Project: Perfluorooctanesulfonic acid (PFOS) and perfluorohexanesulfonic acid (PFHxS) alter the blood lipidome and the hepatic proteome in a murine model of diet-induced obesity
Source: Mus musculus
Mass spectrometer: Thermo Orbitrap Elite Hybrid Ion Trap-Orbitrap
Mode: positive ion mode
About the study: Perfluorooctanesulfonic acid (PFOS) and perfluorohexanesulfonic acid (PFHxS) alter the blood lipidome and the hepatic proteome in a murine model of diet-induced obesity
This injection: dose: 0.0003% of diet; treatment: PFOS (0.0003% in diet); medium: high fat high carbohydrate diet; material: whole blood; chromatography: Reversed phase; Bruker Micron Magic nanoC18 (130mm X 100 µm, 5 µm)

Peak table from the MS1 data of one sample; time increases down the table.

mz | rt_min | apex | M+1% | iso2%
988.211 | 47.17 | 4.6e3 | - | -
429.616 | 47.17 | 4.4e3 | - | -
1230.295 | 47.17 | 4.2e3 | - | -
803.159 | 47.17 | 4.2e3 | - | -
429.547 | 47.17 | 3.8e3 | - | -
767.582 | 47.17 | 3.7e3 | - | -
429.466 | 47.17 | 3.7e3 | - | -
429.565 | 47.17 | 3.5e3 | - | -
428.566 | 47.17 | 3.5e3 | - | -
945.197 | 47.17 | 3.4e3 | - | -
428.607 | 47.17 | 3.3e3 | - | -
989.188 | 47.17 | 3.2e3 | - | -
772.078 | 47.17 | 3.2e3 | - | -
677.175 | 47.17 | 3.1e3 | - | -
1303.315 | 47.17 | 3.0e3 | - | -
1156.277 | 47.17 | 2.9e3 | - | -
535.969 | 47.17 | 2.9e3 | - | -
428.642 | 47.17 | 2.7e3 | - | -
787.127 | 47.17 | 2.5e3 | - | -
986.232 | 47.17 | 2.4e3 | - | -
427.922 | 47.24 | 1.2e4 | - | -
361.031 | 47.24 | 1.0e4 | - | -
358.048 | 47.24 | 6.4e3 | - | -
428.740 | 47.24 | 5.9e3 | - | -
363.250 | 47.24 | 5.7e3 | - | -
432.266 | 47.24 | 4.7e3 | - | -
375.102 | 47.24 | 3.8e3 | - | -
366.013 | 47.24 | 3.5e3 | - | -
428.389 | 47.24 | 3.4e3 | - | -
429.599 | 47.24 | 3.4e3 | - | -
354.808 | 47.24 | 3.3e3 | - | -
428.682 | 47.24 | 3.3e3 | - | -
429.680 | 47.24 | 3.3e3 | - | -
429.717 | 47.24 | 2.8e3 | - | -
429.633 | 47.24 | 2.7e3 | - | -
430.442 | 47.24 | 2.7e3 | - | -
609.988 | 47.24 | 2.6e3 | - | -
400.005 | 47.24 | 2.6e3 | - | -
354.543 | 47.24 | 1.9e3 | - | -
730.243 | 47.24 | 1.9e3 | - | -
429.489 | 47.24 | 1.9e3 | - | -
429.501 | 47.31 | 2.8e3 | - | -
429.663 | 47.31 | 2.8e3 | - | -
354.763 | 47.38 | 1.7e3 | - | -
428.630 | 47.45 | 3.3e3 | - | -
428.534 | 47.45 | 2.9e3 | - | -
428.592 | 47.45 | 2.6e3 | - | -
429.789 | 47.51 | 4.4e3 | - | -
428.528 | 47.51 | 3.4e3 | - | -
428.599 | 47.72 | 3.1e3 | - | -
457.084 | 47.72 | 2.2e3 | - | -
727.213 | 47.79 | 3.2e3 | - | -
428.519 | 47.79 | 3.0e3 | - | -
685.434 | 47.86 | 2.2e4 | 45 | -
496.270 | 47.86 | 6.1e3 | - | -
429.702 | 47.86 | 4.4e3 | - | -
930.266 | 47.86 | 4.2e3 | - | -
982.276 | 47.86 | 4.2e3 | - | -
769.132 | 47.86 | 3.9e3 | - | -
354.347 | 47.86 | 3.8e3 | - | -
633.110 | 47.86 | 3.6e3 | - | -
715.087 | 47.86 | 3.4e3 | - | -
772.078 | 47.86 | 3.3e3 | - | -
428.494 | 47.86 | 3.3e3 | - | -
428.735 | 47.86 | 2.9e3 | - | -
429.574 | 47.86 | 2.6e3 | - | -
551.327 | 47.93 | 2.3e4 | 36 | -
383.141 | 47.93 | 5.1e3 | - | -
616.176 | 47.93 | 5.1e3 | - | -
768.135 | 47.93 | 4.6e3 | - | -
429.471 | 47.93 | 4.6e3 | - | -
971.244 | 47.93 | 4.6e3 | - | -
539.541 | 47.93 | 4.1e3 | - | -
740.264 | 47.93 | 3.0e3 | - | -
439.203 | 48.00 | 8.0e3 | - | -
354.193 | 48.00 | 7.1e3 | - | -
853.248 | 48.00 | 3.4e3 | - | -
582.122 | 48.07 | 1.2e4 | - | -
631.112 | 48.07 | 1.1e4 | 45 | -
624.198 | 48.07 | 6.1e3 | 60 | -
652.193 | 48.07 | 6.0e3 | - | -
582.102 | 48.07 | 5.7e3 | - | -
360.067 | 48.07 | 4.3e3 | - | -
366.013 | 48.07 | 4.0e3 | - | -
429.514 | 48.07 | 3.9e3 | - | -
636.163 | 48.07 | 3.8e3 | - | -
650.670 | 48.07 | 3.3e3 | - | -
839.194 | 48.07 | 3.2e3 | - | -
354.788 | 48.07 | 2.9e3 | - | -
399.039 | 48.07 | 2.9e3 | - | -
641.087 | 48.07 | 2.8e3 | - | -
429.667 | 48.07 | 2.7e3 | - | -
369.972 | 48.07 | 2.4e3 | - | -
495.265 | 48.14 | 1.6e4 | - | -
360.062 | 48.14 | 1.0e4 | - | -
566.569 | 48.14 | 9.8e3 | - | -
913.191 | 48.14 | 6.6e3 | - | -
543.136 | 48.14 | 5.5e3 | - | -
1223.342 | 48.14 | 4.6e3 | 64 | -
504.593 | 48.14 | 4.3e3 | - | -
566.053 | 48.14 | 4.2e3 | - | -
736.541 | 48.14 | 4.0e3 | - | -
985.232 | 48.14 | 3.9e3 | - | -
788.109 | 48.14 | 3.8e3 | - | -
429.526 | 48.14 | 3.8e3 | - | -
354.668 | 48.14 | 3.7e3 | - | -
683.456 | 48.14 | 3.7e3 | - | -
633.149 | 48.14 | 3.4e3 | - | -
789.107 | 48.14 | 3.3e3 | - | -
354.745 | 48.14 | 3.3e3 | - | -
494.050 | 48.14 | 2.7e3 | - | -
507.065 | 48.21 | 3.8e3 | - | -
1026.214 | 48.21 | 3.6e3 | - | -
361.060 | 48.21 | 3.3e3 | - | -
567.050 | 48.21 | 2.8e3 | - | -
916.193 | 48.21 | 2.6e3 | - | -
355.520 | 48.27 | 4.1e3 | - | -
354.805 | 48.27 | 3.7e3 | - | -
429.685 | 48.27 | 3.5e3 | - | -
760.199 | 48.27 | 3.2e3 | - | -
354.609 | 48.34 | 3.0e3 | - | -
748.188 | 48.34 | 2.9e3 | - | -
428.477 | 48.34 | 2.7e3 | - | -
429.642 | 48.41 | 4.3e3 | - | -
705.971 | 48.41 | 3.7e3 | - | -
373.104 | 48.48 | 2.9e4 | - | -
782.221 | 48.48 | 5.8e3 | - | -
798.161 | 48.48 | 5.2e3 | - | -
355.493 | 48.48 | 4.4e3 | - | -
354.649 | 48.48 | 4.1e3 | - | -
428.530 | 48.48 | 3.9e3 | - | -
384.987 | 48.48 | 3.7e3 | - | -
390.112 | 48.48 | 3.3e3 | - | -
857.184 | 48.55 | 1.7e4 | 79 | 58
428.537 | 48.55 | 2.8e3 | - | -
428.604 | 48.62 | 3.7e3 | - | -
354.656 | 48.62 | 2.6e3 | - | -
370.121 | 48.67 | 1.1e4 | - | -
355.480 | 48.67 | 4.0e3 | - | -
428.554 | 48.67 | 3.9e3 | - | -
428.506 | 48.67 | 3.6e3 | - | -
354.632 | 48.67 | 3.6e3 | - | -
355.514 | 48.67 | 3.5e3 | - | -
367.336 | 48.82 | 7.7e3 | - | -
429.541 | 48.82 | 2.9e3 | - | -
427.926 | 48.89 | 6.8e3 | - | -
354.347 | 48.89 | 4.0e3 | - | -
429.669 | 48.96 | 3.0e3 | - | -
930.265 | 49.03 | 8.8e3 | - | -
897.224 | 49.03 | 5.1e3 | - | -
435.086 | 49.03 | 4.7e3 | - | -
859.561 | 49.03 | 4.5e3 | - | -
772.512 | 49.03 | 4.4e3 | - | -
857.546 | 49.03 | 4.2e3 | - | -
1009.363 | 49.03 | 4.0e3 | 97 | -
816.537 | 49.03 | 3.3e3 | - | -
1129.314 | 49.03 | 3.3e3 | - | -
683.455 | 49.03 | 3.0e3 | - | -
404.961 | 49.09 | 1.2e4 | 25 | -
524.115 | 49.09 | 6.2e3 | - | -
652.176 | 49.09 | 5.0e3 | - | -
915.193 | 49.09 | 5.0e3 | - | -
428.736 | 49.09 | 4.8e3 | - | -
471.136 | 49.09 | 4.7e3 | - | -
637.162 | 49.09 | 4.5e3 | - | -
837.233 | 49.09 | 3.9e3 | - | -
354.804 | 49.09 | 3.9e3 | - | -
982.276 | 49.09 | 3.8e3 | - | -
633.149 | 49.09 | 3.5e3 | - | -
762.178 | 49.09 | 3.3e3 | - | -
901.572 | 49.09 | 3.2e3 | - | -
434.046 | 49.09 | 3.1e3 | - | -
403.963 | 49.15 | 1.6e4 | - | -
493.014 | 49.15 | 4.6e3 | - | -
945.198 | 49.15 | 4.3e3 | - | -
435.044 | 49.15 | 3.9e3 | - | -
429.533 | 49.15 | 3.2e3 | - | -
473.023 | 49.22 | 3.0e3 | - | -
419.038 | 49.29 | 4.8e3 | - | -
428.665 | 49.29 | 2.9e3 | - | -
429.440 | 49.36 | 7.0e3 | - | -
355.334 | 49.36 | 5.7e3 | - | -
354.348 | 49.36 | 5.5e3 | - | -
383.101 | 49.36 | 3.7e3 | - | -
490.092 | 49.36 | 3.1e3 | - | -
404.944 | 49.36 | 3.0e3 | - | -
427.922 | 49.43 | 9.3e3 | - | -
354.193 | 49.43 | 7.8e3 | - | -
769.493 | 49.43 | 3.1e3 | - | -
397.383 | 49.64 | 1.3e4 | - | -
370.355 | 49.64 | 9.3e3 | - | -
462.949 | 49.64 | 8.5e3 | - | -
435.078 | 49.64 | 8.4e3 | - | -
397.117 | 49.64 | 6.9e3 | - | -
413.058 | 49.71 | 2.5e4 | 35 | -
358.048 | 49.71 | 1.4e4 | - | -
368.389 | 49.71 | 9.5e3 | - | -
536.967 | 49.71 | 8.9e3 | - | -
449.096 | 49.78 | 2.3e4 | - | -
1337.341 | 49.78 | 1.3e4 | - | -
363.022 | 49.78 | 1.3e4 | - | -
375.077 | 49.78 | 1.2e4 | - | -
582.103 | 49.78 | 1.1e4 | - | -
369.086 | 49.78 | 1.0e4 | - | -
478.000 | 49.78 | 1.0e4 | - | -
535.970 | 49.85 | 1.3e4 | - | -
946.198 | 49.85 | 9.5e3 | - | -
714.108 | 49.85 | 8.4e3 | - | -
507.084 | 49.91 | 3.3e4 | 35 | -
434.082 | 49.91 | 3.3e4 | - | -
460.951 | 49.91 | 3.0e4 | - | -
433.047 | 49.91 | 2.3e4 | - | -
403.981 | 49.91 | 1.5e4 | - | -
493.049 | 49.91 | 1.5e4 | - | -
951.194 | 49.91 | 1.4e4 | - | -
787.128 | 49.91 | 1.2e4 | - | -
443.104 | 49.91 | 1.1e4 | - | -
907.633 | 49.91 | 1.1e4 | - | -
533.403 | 49.91 | 1.0e4 | - | -
354.337 | 49.91 | 8.6e3 | - | -
487.076 | 49.91 | 8.2e3 | - | -
471.095 | 49.98 | 2.5e4 | - | -
442.011 | 49.98 | 1.3e4 | - | -
491.036 | 49.98 | 1.3e4 | - | -
649.666 | 49.98 | 1.2e4 | - | -
549.058 | 49.98 | 9.5e3 | - | -
547.403 | 50.04 | 3.0e4 | - | -
1095.255 | 50.04 | 2.8e4 | 89 | 96
639.072 | 50.04 | 2.7e4 | 54 | -
493.387 | 50.04 | 2.5e4 | - | -
534.970 | 50.04 | 2.4e4 | - | -
697.058 | 50.04 | 2.0e4 | - | -
593.597 | 50.04 | 1.7e4 | - | -
839.173 | 50.04 | 1.7e4 | - | -
945.197 | 50.04 | 1.2e4 | - | -
475.040 | 50.04 | 1.1e4 | - | -
400.005 | 50.04 | 9.5e3 | - | -
689.158 | 50.11 | 3.3e4 | 48 | -
767.135 | 50.11 | 3.1e4 | 59 | 55
785.130 | 50.11 | 3.1e4 | 68 | -
766.158 | 50.11 | 3.0e4 | 41 | -
982.253 | 50.11 | 2.9e4 | 75 | -
906.257 | 50.11 | 2.9e4 | 66 | 65
1333.343 | 50.11 | 2.9e4 | - | -
1021.237 | 50.11 | 2.8e4 | - | -
691.136 | 50.11 | 2.8e4 | - | -
771.510 | 50.11 | 2.7e4 | 95 | -
908.236 | 50.11 | 2.6e4 | 92 | 77
985.232 | 50.11 | 2.6e4 | 89 | -
624.199 | 50.11 | 2.5e4 | - | -
727.484 | 50.11 | 2.5e4 | 98 | -
1295.362 | 50.11 | 2.4e4 | 114 | 67
795.219 | 50.11 | 2.4e4 | - | -
565.054 | 50.11 | 2.3e4 | - | -
669.155 | 50.11 | 2.3e4 | 61 | -
1063.206 | 50.11 | 2.3e4 | 54 | 68
767.173 | 50.11 | 2.3e4 | 58 | 50
705.468 | 50.11 | 2.3e4 | 77 | -
1023.213 | 50.11 | 2.2e4 | 83 | 90
692.138 | 50.11 | 2.2e4 | - | -
896.224 | 50.11 | 2.2e4 | - | -
713.091 | 50.11 | 2.2e4 | 69 | -
763.178 | 50.11 | 2.1e4 | 75 | -
815.534 | 50.11 | 2.1e4 | 96 | -
751.193 | 50.11 | 2.0e4 | 74 | -
765.213 | 50.11 | 1.9e4 | - | -
633.149 | 50.11 | 1.9e4 | - | -
1061.227 | 50.11 | 1.9e4 | 96 | -
885.590 | 50.11 | 1.9e4 | - | -
760.200 | 50.11 | 1.9e4 | 69 | -
1294.361 | 50.11 | 1.7e4 | - | -
652.194 | 50.11 | 1.7e4 | - | -
859.561 | 50.11 | 1.7e4 | - | -
683.456 | 50.11 | 1.7e4 | - | -
645.203 | 50.11 | 1.6e4 | - | -
949.196 | 50.11 | 1.6e4 | - | -
1082.380 | 50.11 | 1.6e4 | 88 | 103
860.325 | 50.11 | 1.6e4 | - | -
837.547 | 50.11 | 1.6e4 | 107 | -
663.453 | 50.11 | 1.6e4 | - | -
1128.313 | 50.11 | 1.6e4 | 89 | 100
989.188 | 50.11 | 1.5e4 | - | -
825.213 | 50.11 | 1.5e4 | 69 | -
929.615 | 50.11 | 1.4e4 | - | -
1134.269 | 50.11 | 1.4e4 | - | -
608.989 | 50.11 | 1.4e4 | - | -
1010.361 | 50.11 | 1.4e4 | - | -
787.108 | 50.11 | 1.4e4 | - | -
1081.238 | 50.11 | 1.3e4 | - | -
483.076 | 50.11 | 1.2e4 | - | -
901.210 | 50.11 | 1.2e4 | - | -
647.165 | 50.11 | 1.2e4 | - | -
507.065 | 50.11 | 1.2e4 | - | -
563.110 | 50.11 | 1.1e4 | - | -
607.621 | 50.11 | 1.1e4 | - | -
771.078 | 50.11 | 1.0e4 | - | -
463.131 | 50.11 | 1.0e4 | - | -
362.024 | 50.18 | 3.0e4 | - | -
523.133 | 50.18 | 2.6e4 | - | -
793.521 | 50.18 | 2.2e4 | 115 | -
550.628 | 50.18 | 1.4e4 | - | -
464.143 | 50.24 | 3.1e4 | - | -
762.180 | 50.24 | 1.8e4 | - | -
400.379 | 50.24 | 1.6e4 | - | -
640.090 | 50.24 | 1.6e4 | - | -
836.198 | 50.24 | 1.3e4 | - | -
383.044 | 50.24 | 1.2e4 | - | -
603.139 | 50.24 | 9.7e3 | - | -
354.346 | 50.24 | 8.7e3 | - | -
1003.284 | 50.31 | 2.4e4 | - | -
730.159 | 50.31 | 2.3e4 | - | -
984.253 | 50.31 | 1.9e4 | 65 | -
433.065 | 50.31 | 1.6e4 | - | -
623.614 | 50.31 | 1.4e4 | - | -
625.199 | 50.31 | 1.2e4 | - | -
771.479 | 50.31 | 1.1e4 | - | -
702.213 | 50.31 | 9.5e3 | - | -
449.121 | 50.37 | 1.3e4 | - | -
523.375 | 50.44 | 2.1e4 | - | -
790.245 | 50.44 | 2.0e4 | 77 | -
423.324 | 50.44 | 1.6e4 | - | -
383.331 | 50.44 | 1.4e4 | - | -
616.176 | 50.44 | 1.4e4 | - | -
354.337 | 50.44 | 1.1e4 | - | -
804.169 | 50.51 | 2.5e4 | - | -
841.563 | 50.51 | 9.3e3 | - | -
370.122 | 50.51 | 7.0e3 | - | -
804.262 | 50.58 | 9.8e3 | - | -
805.166 | 50.71 | 1.7e4 | 55 | -
617.155 | 50.85 | 1.4e4 | - | -
793.992 | 50.85 | 6.7e3 | - | -
810.598 | 51.06 | 3.3e4 | 57 | -
706.536 | 51.06 | 3.3e4 | 45 | -
753.612 | 51.06 | 2.8e4 | 63 | -
756.550 | 51.06 | 2.6e4 | 52 | -
758.569 | 51.06 | 2.6e4 | 42 | -
788.615 | 51.06 | 2.6e4 | 51 | -
732.552 | 51.06 | 2.4e4 | 49 | -
768.554 | 51.06 | 2.2e4 | 49 | -
812.615 | 51.06 | 2.1e4 | 54 | -
790.535 | 51.06 | 1.7e4 | 45 | 24
808.582 | 51.06 | 1.2e4 | 56 | -
780.552 | 51.06 | 1.1e4 | - | -
788.520 | 51.06 | 1.0e4 | 51 | -
806.566 | 51.06 | 9.6e3 | - | -
764.522 | 51.06 | 9.2e3 | - | -
811.666 | 51.06 | 9.0e3 | 66 | -
618.155 | 51.06 | 8.8e3 | - | -
627.533 | 51.06 | 8.7e3 | - | -
813.682 | 51.06 | 8.5e3 | - | -
815.503 | 51.06 | 7.9e3 | - | -
785.650 | 51.06 | 7.6e3 | - | -
766.538 | 51.06 | 7.6e3 | - | -
814.631 | 51.06 | 7.4e3 | - | -
828.536 | 51.06 | 6.8e3 | - | -
664.416 | 51.06 | 6.8e3 | - | -
832.510 | 51.06 | 6.7e3 | - | -
746.568 | 51.06 | 5.9e3 | - | -
622.406 | 51.06 | 5.9e3 | - | -
804.550 | 51.06 | 5.8e3 | - | -
664.456 | 51.06 | 5.7e3 | - | -
650.437 | 51.06 | 5.6e3 | - | -
728.519 | 51.06 | 5.6e3 | - | -
485.360 | 51.06 | 5.5e3 | - | -
918.161 | 51.06 | 5.5e3 | - | -
834.598 | 51.06 | 5.2e3 | - | -
533.403 | 51.06 | 4.8e3 | - | -
791.012 | 51.06 | 4.7e3 | - | -
648.422 | 51.06 | 4.5e3 | - | -
647.501 | 51.06 | 4.5e3 | - | -
353.267 | 51.13 | 4.7e3 | - | -
438.297 | 51.13 | 4.3e3 | - | -
775.594 | 51.27 | 2.2e3 | - | -
355.338 | 51.27 | 2.0e3 | - | -
381.297 | 51.34 | 7.7e3 | - | -
367.336 | 51.34 | 4.7e3 | - | -
455.350 | 51.34 | 3.8e3 | - | -
746.603 | 51.34 | 2.7e3 | - | -
393.298 | 51.34 | 2.5e3 | - | -
427.924 | 51.34 | 2.4e3 | - | -
623.502 | 51.34 | 2.3e3 | - | -
737.577 | 51.34 | 2.2e3 | - | -
415.357 | 51.34 | 2.1e3 | - | -
625.517 | 51.34 | 2.0e3 | - | -
814.556 | 51.34 | 1.8e3 | - | -
524.370 | 51.41 | 1.4e4 | - | -
397.117 | 51.41 | 3.2e3 | - | -
411.094 | 51.41 | 3.0e3 | - | -
469.364 | 51.41 | 2.5e3 | - | -
854.551 | 51.41 | 2.5e3 | - | -
464.313 | 51.48 | 6.0e3 | - | -
811.159 | 51.55 | 2.5e3 | - | -
399.096 | 51.61 | 5.5e3 | - | -
482.324 | 51.67 | 7.7e3 | - | -
468.308 | 51.67 | 5.4e3 | - | -
354.347 | 51.67 | 3.7e3 | - | -
364.261 | 51.67 | 2.9e3 | - | -
506.088 | 51.67 | 2.6e3 | - | -
399.326 | 51.67 | 2.0e3 | - | -
414.270 | 51.67 | 1.8e3 | - | -
